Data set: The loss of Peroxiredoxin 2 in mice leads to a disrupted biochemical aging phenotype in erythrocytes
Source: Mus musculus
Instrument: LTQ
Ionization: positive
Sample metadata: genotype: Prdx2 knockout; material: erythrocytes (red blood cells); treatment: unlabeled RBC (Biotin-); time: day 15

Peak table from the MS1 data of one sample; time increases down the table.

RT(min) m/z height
5.54 556.4 3.8e4
5.54 634.5 3.5e4
5.54 512.2 3.3e4
5.54 600.3 3.1e4
5.54 745.5 2.9e4
5.54 334.3 2.8e4
5.54 854.1 2.7e4
5.54 488.5 2.5e4
5.54 561.5 2.5e4
5.54 785.5 2.4e4
5.54 822.5 2.2e4
5.54 820.4 2.1e4
5.54 860.9 2.1e4
5.54 527.3 2.0e4
5.54 700.6 1.8e4
5.54 658.5 1.8e4
5.54 242.2 1.7e4
5.54 848.6 1.7e4
5.54 624.6 1.5e4
5.54 708.4 1.4e4
5.54 537.4 9.2e3
5.55 856.6 6.1e4
5.55 413.3 6.0e4
5.55 479.6 5.7e4
5.55 586.2 5.3e4
5.55 473.4 5.0e4
5.55 335.1 4.6e4
5.55 753.4 4.4e4
5.55 742.2 4.4e4
5.55 854.4 4.1e4
5.55 379.6 3.1e4
5.55 660.5 2.7e4
5.55 846.5 2.6e4
5.55 309.3 2.4e4
5.55 844.6 2.2e4
5.55 779.3 2.1e4
5.55 340.4 2.1e4
5.55 905.5 2.0e4
5.55 849.5 2.0e4
5.55 598.2 1.9e4
5.55 878.6 1.7e4
5.55 575.5 1.7e4
5.55 250.1 1.4e4
5.55 750.5 1.3e4
5.55 289.3 1.3e4
5.55 728.4 3.8e4
5.55 803.4 3.1e4
5.55 244.3 2.8e4
5.55 339.3 2.8e4
5.55 579.4 1.7e4
5.55 148.2 1.2e4
5.55 218.2 1.2e4
5.55 581.4 1.2e4
5.55 261.3 8.3e3
5.56 380.2 6.9e4
5.56 810.3 4.9e4
5.56 341.3 4.5e4
5.56 424.3 4.4e4
5.56 564.3 2.4e4
5.56 291.4 1.8e4
5.56 494.2 1.7e4
5.56 386.4 1.6e4
5.56 720.8 1.6e4
5.56 192.1 1.4e4
5.57 336.1 7.0e4
5.57 328.1 6.0e4
5.57 486.3 3.2e4
5.57 529.5 2.7e4
5.57 257.2 1.1e4
5.57 558.1 3.4e4
5.57 506.0 3.0e4
5.57 540.2 2.0e4
5.57 538.2 1.4e4
5.57 350.3 1.4e4
5.57 870.4 1.3e4
5.57 515.1 1.2e4
5.57 668.7 1.1e4
5.57 607.5 9.8e3
5.57 143.1 8.6e3
5.57 877.6 8.2e3
5.58 346.2 6.9e4
5.58 123.1 1.5e4
5.58 222.0 8.2e3
5.59 694.4 5.6e4
5.59 270.3 5.3e4
5.59 793.8 2.0e4
5.59 745.5 2.0e4
5.59 236.1 9.4e3
5.59 792.1 6.5e4
5.59 695.1 2.5e4
5.59 695.9 1.9e4
5.59 409.1 1.9e4
5.59 697.1 1.9e4
5.59 780.7 1.3e4
5.60 650.5 5.4e4
5.60 556.2 3.5e4
5.60 786.2 9.2e3
5.61 685.9 2.0e4
5.61 767.6 1.9e4
5.62 614.5 9.8e3
5.62 740.4 9.7e3
5.62 699.6 9.0e3
5.62 676.4 7.5e3
5.63 512.2 1.4e4
5.63 315.5 1.3e4
5.63 474.3 1.0e4
5.63 404.2 3.1e4
5.63 526.3 3.0e4
5.63 570.4 1.4e4
5.63 652.4 1.3e4
5.64 892.7 5.6e4
5.64 896.5 3.6e4
5.64 744.1 3.0e4
5.64 437.9 2.2e4
5.64 416.1 2.0e4
5.64 693.3 1.6e4
5.64 692.2 1.6e4
5.64 469.8 1.5e4
5.64 305.3 1.1e4
5.64 194.2 1.0e4
5.64 543.5 1.0e4
5.65 753.5 5.7e4
5.65 708.6 3.8e4
5.65 510.4 1.8e4
5.65 468.2 1.6e4
5.65 743.7 1.1e4
5.65 226.2 8.3e3
5.65 532.2 2.2e4
5.65 337.2 1.9e4
5.65 294.2 1.0e4
5.66 350.3 2.6e4
5.66 213.2 1.6e4
5.66 254.2 1.5e4
5.66 840.7 1.4e4
5.66 750.1 1.3e4
5.66 714.5 1.1e4
5.66 334.4 8.1e3
5.67 737.6 5.2e4
5.67 312.5 3.1e4
5.67 408.6 2.7e4
5.67 363.2 2.7e4
5.67 278.2 2.3e4
5.67 554.3 1.5e4
5.67 241.2 1.4e4
5.67 309.2 1.2e4
5.67 587.3 1.2e4
5.67 710.8 7.9e3
5.67 828.5 5.0e4
5.67 282.2 5.0e4
5.67 329.4 4.6e4
5.67 204.2 3.9e4
5.67 678.4 3.0e4
5.67 313.3 2.5e4
5.67 338.2 2.3e4
5.67 424.1 2.2e4
5.67 239.2 2.1e4
5.67 825.4 2.1e4
5.67 316.2 2.1e4
5.67 483.2 2.0e4
5.67 866.5 2.0e4
5.67 358.1 1.9e4
5.67 335.3 1.9e4
5.67 370.4 1.8e4
5.67 348.1 1.7e4
5.67 315.2 1.6e4
5.67 490.3 1.6e4
5.67 451.0 1.5e4
5.67 515.3 1.5e4
5.67 715.7 1.4e4
5.67 610.3 1.3e4
5.67 916.4 1.3e4
5.67 274.2 1.3e4
5.67 488.5 1.2e4
5.67 740.7 1.2e4
5.67 674.4 1.2e4
5.67 233.1 1.1e4
5.67 176.2 1.1e4
5.67 496.3 1.0e4
5.67 265.2 9.8e3
5.67 221.2 9.6e3
5.67 523.5 9.4e3
5.67 539.3 9.2e3
5.67 216.2 9.1e3
5.67 190.2 8.0e3
5.67 561.6 8.0e3
5.68 410.4 5.8e4
5.68 478.2 3.8e4
5.68 323.4 3.6e4
5.68 809.5 3.2e4
5.68 826.5 3.2e4
5.68 679.6 3.2e4
5.68 450.1 3.1e4
5.68 437.2 3.0e4
5.68 890.0 2.8e4
5.68 398.2 2.8e4
5.68 558.3 2.8e4
5.68 743.9 2.6e4
5.68 568.2 2.6e4
5.68 172.3 2.5e4
5.68 427.3 2.4e4
